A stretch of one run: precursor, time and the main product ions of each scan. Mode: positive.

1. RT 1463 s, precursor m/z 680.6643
422.3773 7
567.9825 6
604.5394 29
622.5565 36
624.3389 22
644.6423 9
645.6863 6
661.6890 6
662.6814 100
663.5908 31

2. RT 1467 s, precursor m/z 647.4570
147.1170 1
189.1640 1
347.1774 5
385.2298 2
403.2402 2
441.2922 15
442.2951 4
591.3964 4
592.4001 2
647.4586 100

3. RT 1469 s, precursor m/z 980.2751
147.0656 29
149.0448 47
221.0843 76
225.0429 33
281.0511 100
299.0617 38
341.0176 91
355.0700 66
359.0284 37
415.0367 35

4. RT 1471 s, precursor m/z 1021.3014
602.5703 47
851.8798 45
852.9198 57
866.7572 39
878.7449 44
879.8472 34
906.5917 27
936.6172 94
961.6238 100
962.5504 51

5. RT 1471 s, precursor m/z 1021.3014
851.7570 49
878.7941 69
935.7051 47
936.7491 100
960.6290 64
961.6772 98
962.5485 43
963.6620 38
985.5623 57
1003.6738 60

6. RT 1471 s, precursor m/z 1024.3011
853.8622 41
938.7353 51
963.8267 95
964.7322 56
965.7888 75
966.7397 44
987.6878 79
988.6370 44
995.7286 100
1006.7791 98

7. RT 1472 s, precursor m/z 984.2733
149.0446 75
221.0840 100
281.0506 100
282.0510 63
283.0481 67
341.0174 77
342.0179 46
343.0149 62
355.0700 51
357.0666 43

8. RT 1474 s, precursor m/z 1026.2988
838.7040 44
941.6636 52
965.7230 100
966.6926 60
967.7045 68
968.6797 57
989.4232 83
990.6203 44
1007.8966 62
1008.6521 61

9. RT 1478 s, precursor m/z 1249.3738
163.0611 7
207.0670 7
213.8276 5
223.0634 9
237.0792 100
238.0794 22
239.0743 11
311.1014 5
643.6337 5
670.6138 5

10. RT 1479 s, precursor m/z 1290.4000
1206.5269 48
1231.0320 85
1232.9862 81
1236.3557 64
1244.1829 51
1251.1947 58
1254.1265 51
1263.6058 44
1272.6732 41
1274.0050 100

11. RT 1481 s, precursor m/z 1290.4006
766.9098 20
1035.8966 23
1174.5125 21
1204.8033 44
1227.5609 24
1230.2699 32
1231.9348 32
1237.6643 43
1258.3606 53
1271.7839 100

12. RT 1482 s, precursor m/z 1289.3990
417.3812 29
955.8952 34
1144.6204 37
1230.0819 56
1230.9026 42
1239.5969 45
1253.9515 67
1260.2656 100
1270.9137 94
1271.6783 64

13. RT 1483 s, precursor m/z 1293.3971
686.4663 42
732.6102 44
949.2197 46
955.3298 39
1041.9604 75
1081.8340 96
1116.1454 41
1233.5178 100
1275.0605 74
1275.8977 68

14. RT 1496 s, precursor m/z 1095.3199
519.4274 15
963.6316 18
1037.6906 13
1054.5505 22
1060.0166 20
1074.7754 18
1075.6764 28
1076.7981 21
1077.7621 100
1078.7092 61

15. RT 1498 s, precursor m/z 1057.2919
281.0262 59
282.1157 42
355.0314 100
356.0201 99
357.0681 84
429.1082 46
431.1723 32
504.0821 33
505.0593 41
506.0927 32

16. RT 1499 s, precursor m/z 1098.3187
402.3188 18
816.5176 20
1013.3712 19
1027.6519 23
1038.6943 18
1074.9296 25
1075.8651 100
1077.9879 20
1079.8623 96
1081.0800 29

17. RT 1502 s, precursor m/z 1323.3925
1052.2240 5
1053.3357 11
1273.0575 3
1273.7792 7
1274.5159 42
1275.2992 100

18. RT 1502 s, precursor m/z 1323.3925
1051.2518 5
1052.3508 11
1272.8085 11
1273.6234 40
1274.3293 100

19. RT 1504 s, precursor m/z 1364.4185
931.8320 23
1085.0760 25
1305.0444 49
1306.1509 43
1312.9482 25
1314.5795 26
1326.4564 46
1329.1412 31
1347.1710 100
1348.0658 46

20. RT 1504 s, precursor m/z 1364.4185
1190.2124 61
1231.5320 42
1274.0958 46
1280.4689 100
1291.7623 42
1299.2096 85
1301.8458 67
1329.6691 60
1345.7388 93
1346.9188 56

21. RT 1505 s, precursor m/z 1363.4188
712.6298 20
922.1046 16
1247.8998 28
1269.6017 29
1304.0420 23
1305.1180 18
1309.3152 21
1317.0077 17
1345.0247 67
1346.0730 100

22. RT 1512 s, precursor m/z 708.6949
411.4125 16
580.5063 11
581.4568 21
632.6595 100
650.7288 93
663.5485 16
673.5748 20
689.8019 12
690.6136 44
691.5721 27

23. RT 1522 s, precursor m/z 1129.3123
281.0302 41
341.0273 48
342.1260 26
355.0648 100
356.0648 45
357.0803 32
429.1099 97
430.0410 64
431.0296 53
1113.2745 22

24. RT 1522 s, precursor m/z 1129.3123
281.0129 37
340.9998 42
342.0965 18
355.1144 100
356.0822 45
429.0921 99
430.0896 62
503.1961 24
504.0881 18
1112.1379 19

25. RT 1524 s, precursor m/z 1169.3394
561.5012 13
600.4775 15
1011.8577 13
1109.8134 24
1126.1293 13
1136.0662 22
1138.4381 14
1148.9900 27
1151.8556 65
1152.7750 100

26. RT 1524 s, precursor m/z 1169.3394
732.5311 15
936.0195 15
1084.3123 14
1095.3788 16
1123.2927 30
1131.8656 38
1132.7770 14
1134.9348 29
1150.9323 100
1151.8622 85

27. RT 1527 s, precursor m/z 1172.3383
589.4749 15
919.9122 25
938.9250 14
1039.8029 19
1056.0636 18
1095.8933 18
1112.8646 29
1134.5569 15
1153.9501 100
1154.8638 35

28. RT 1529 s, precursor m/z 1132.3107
325.0060 38
355.0782 62
356.2227 65
357.0888 94
429.1389 58
430.1553 89
431.0886 100
432.1472 38
1113.9086 88
1114.9475 49

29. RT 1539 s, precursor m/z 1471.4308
1126.2981 3
1127.2841 5
1199.2747 5
1200.3156 10
1201.2804 13
1420.5708 4
1421.8130 48
1422.5583 78
1423.3270 100

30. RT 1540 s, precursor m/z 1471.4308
978.2512 4
1125.2952 3
1126.3196 5
1199.3612 9
1200.4021 15
1420.8052 22
1421.5769 75
1422.3906 100

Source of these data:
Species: Homo sapiens
Material: plasma
Method: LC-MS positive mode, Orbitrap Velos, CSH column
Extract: modified Folch chloroform/methanol
Project: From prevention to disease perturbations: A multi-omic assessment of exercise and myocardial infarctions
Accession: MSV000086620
